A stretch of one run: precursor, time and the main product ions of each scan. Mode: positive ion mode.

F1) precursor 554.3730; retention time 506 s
95.087, 2; 107.967, 5; 123.042, 2; 201.111, 3; 235.130, 2; 263.133, 2; 312.303, 2; 505.335, 2; 551.632, 23; 552.640, 4; 554.370, 100

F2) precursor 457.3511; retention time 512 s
95.086, 4; 123.044, 2; 237.112, 1; 279.200, 2; 343.224, 11; 345.239, 4; 403.360, 2; 457.351, 100

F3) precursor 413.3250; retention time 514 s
153.056, 5; 179.067, 7; 255.128, 5; 411.197, 5; 413.325, 100

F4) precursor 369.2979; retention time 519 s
124.087, 5; 209.081, 6; 369.298, 100

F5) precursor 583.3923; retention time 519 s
123.041, 2; 283.249, 2; 297.123, 2; 299.142, 2; 563.366, 3; 581.308, 2; 581.372, 5; 581.604, 2; 583.394, 100

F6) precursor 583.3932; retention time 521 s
123.042, 2; 255.229, 1; 389.252, 1; 565.383, 2; 567.396, 1; 580.387, 2; 581.369, 2; 583.392, 100

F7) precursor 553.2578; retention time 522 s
298.344, 2; 419.188, 6; 550.630, 45; 551.631, 25; 553.257, 100

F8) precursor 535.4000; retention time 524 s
95.086, 7; 169.102, 6; 277.219, 5; 282.280, 5; 339.252, 100; 340.256, 15; 499.337, 10; 533.334, 13; 533.375, 13; 535.396, 29

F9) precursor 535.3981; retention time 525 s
109.101, 4; 137.058, 5; 189.050, 4; 219.134, 8; 273.183, 4; 279.234, 7; 283.183, 6; 337.232, 5; 339.251, 100; 340.255, 28; 533.314, 8; 533.380, 22; 535.398, 37

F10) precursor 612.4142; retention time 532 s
135.120, 2; 183.083, 2; 191.067, 2; 223.095, 3; 283.262, 8; 284.269, 3; 313.169, 2; 577.346, 2; 609.367, 3; 612.414, 100

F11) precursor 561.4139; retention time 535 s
281.171, 1; 301.212, 4; 302.215, 4; 303.218, 1; 337.236, 2; 339.254, 1; 543.403, 3; 544.407, 1; 558.387, 1; 559.414, 3; 561.413, 100

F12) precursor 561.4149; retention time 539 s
281.174, 12; 339.250, 11; 340.251, 6; 559.131, 100; 559.410, 16; 561.415, 58

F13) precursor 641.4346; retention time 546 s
184.891, 2; 223.093, 1; 283.264, 11; 285.274, 2; 311.299, 7; 605.372, 2; 607.387, 3; 638.447, 2; 639.271, 2; 639.416, 2; 639.610, 2; 641.434, 100

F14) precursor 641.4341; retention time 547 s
82.945, 1; 184.890, 1; 209.078, 2; 237.111, 1; 263.140, 1; 283.110, 2; 283.263, 5; 291.155, 1; 295.117, 1; 311.293, 4; 471.337, 1; 579.366, 1; 607.390, 3; 638.604, 1; 639.390, 1; 639.610, 2; 641.436, 100

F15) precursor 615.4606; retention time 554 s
123.082, 6; 137.057, 5; 181.085, 8; 239.087, 5; 299.137, 5; 337.237, 10; 612.418, 5; 612.724, 5; 613.290, 6; 613.326, 10; 613.440, 28; 615.464, 100

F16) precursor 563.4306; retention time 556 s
247.169, 7; 282.284, 9; 283.189, 10; 310.306, 6; 339.250, 100; 340.253, 18; 561.402, 4; 563.428, 34

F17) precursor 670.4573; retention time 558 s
80.950, 2; 113.063, 2; 181.081, 2; 193.078, 2; 283.270, 4; 311.296, 8; 312.299, 5; 331.103, 4; 332.107, 3; 343.109, 2; 471.337, 2; 493.322, 5; 631.165, 9; 632.172, 10; 633.167, 4; 637.441, 4; 639.212, 2; 670.457, 100

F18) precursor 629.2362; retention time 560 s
331.104, 100; 332.106, 23; 343.104, 30; 344.107, 6; 591.411, 5

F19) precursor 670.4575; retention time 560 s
137.060, 1; 140.901, 1; 197.077, 1; 311.295, 3; 312.294, 2; 313.297, 1; 359.213, 2; 505.342, 2; 631.165, 4; 632.159, 1; 637.447, 2; 663.133, 1; 667.636, 2; 670.457, 100

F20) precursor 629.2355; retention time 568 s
331.103, 100; 332.108, 21; 343.105, 36; 344.104, 6; 629.239, 6

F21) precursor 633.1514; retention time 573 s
123.043, 1; 149.045, 1; 197.081, 1; 209.030, 2; 223.065, 4; 224.065, 4; 225.061, 3; 267.001, 1; 267.998, 1; 269.000, 1; 283.047, 2; 285.011, 3; 286.009, 2; 287.007, 4; 299.062, 4; 300.059, 1; 301.061, 4; 331.103, 7; 332.108, 6; 343.018, 1; 343.107, 3; 344.106, 3; 355.070, 4; 356.070, 4; 357.069, 8; 358.067, 5; 359.030, 2; 361.026, 2; 362.027, 1; 371.102, 2; 372.102, 1; 373.098, 2; 431.099, 1; 631.368, 2; 631.449, 2; 633.150, 100

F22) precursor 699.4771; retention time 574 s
171.101, 2; 311.298, 2; 325.160, 2; 355.299, 2; 384.325, 6; 505.334, 2; 563.373, 4; 645.165, 2; 661.436, 6; 662.448, 4; 665.602, 6; 699.478, 100

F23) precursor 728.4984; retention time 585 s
123.041, 2; 279.005, 2; 728.499, 100

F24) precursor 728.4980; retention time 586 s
137.056, 3; 215.141, 3; 728.500, 100

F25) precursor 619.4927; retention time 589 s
289.945, 6; 331.954, 10; 337.234, 12; 339.251, 82; 340.256, 18; 351.965, 8; 353.955, 4; 393.971, 21; 413.978, 11; 415.973, 14; 455.991, 14; 457.986, 7; 475.995, 21; 477.990, 36; 540.008, 100; 541.010, 9; 558.018, 32; 617.476, 33; 619.491, 92

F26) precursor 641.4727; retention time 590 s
196.863, 6; 283.265, 25; 284.264, 7; 284.811, 8; 311.293, 27; 359.215, 9; 361.234, 100; 362.239, 23; 638.604, 9; 639.466, 13; 641.473, 52

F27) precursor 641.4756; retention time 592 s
197.077, 4; 283.265, 20; 284.265, 6; 311.296, 19; 312.303, 5; 359.215, 8; 361.234, 100; 362.237, 26; 638.609, 13; 641.475, 41

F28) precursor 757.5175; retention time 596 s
80.949, 2; 117.092, 2; 137.059, 3; 197.080, 3; 209.079, 2; 223.098, 3; 251.126, 2; 255.121, 2; 361.237, 4; 641.481, 3; 757.518, 100

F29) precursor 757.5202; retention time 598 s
123.042, 4; 195.094, 3; 209.081, 3; 271.116, 3; 331.205, 3; 339.257, 3; 361.231, 3; 381.186, 3; 419.000, 3; 446.725, 3; 447.293, 4; 619.493, 5; 641.365, 3; 641.471, 6; 663.462, 4; 757.521, 100

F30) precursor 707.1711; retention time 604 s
73.048, 2; 137.058, 1; 149.044, 1; 167.052, 2; 223.063, 4; 224.063, 3; 225.058, 4; 266.995, 1; 268.997, 2; 281.051, 2; 283.052, 2; 285.010, 4; 286.012, 2; 287.007, 2; 297.081, 2; 299.066, 4; 300.062, 3; 301.061, 4; 302.059, 1; 311.148, 2; 341.021, 1; 343.021, 2; 355.070, 9; 356.072, 5; 357.068, 9; 358.068, 3; 359.032, 2; 359.067, 2; 360.028, 2; 361.025, 4; 371.106, 2; 372.107, 2; 373.101, 2; 429.091, 2; 431.086, 3; 707.170, 100

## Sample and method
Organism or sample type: Homo sapiens
Acquired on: maXis
Preparation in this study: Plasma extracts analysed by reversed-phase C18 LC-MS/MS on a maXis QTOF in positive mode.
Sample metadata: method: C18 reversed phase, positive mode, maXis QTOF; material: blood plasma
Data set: ONR - Human-Plasma - QTOF
MassIVE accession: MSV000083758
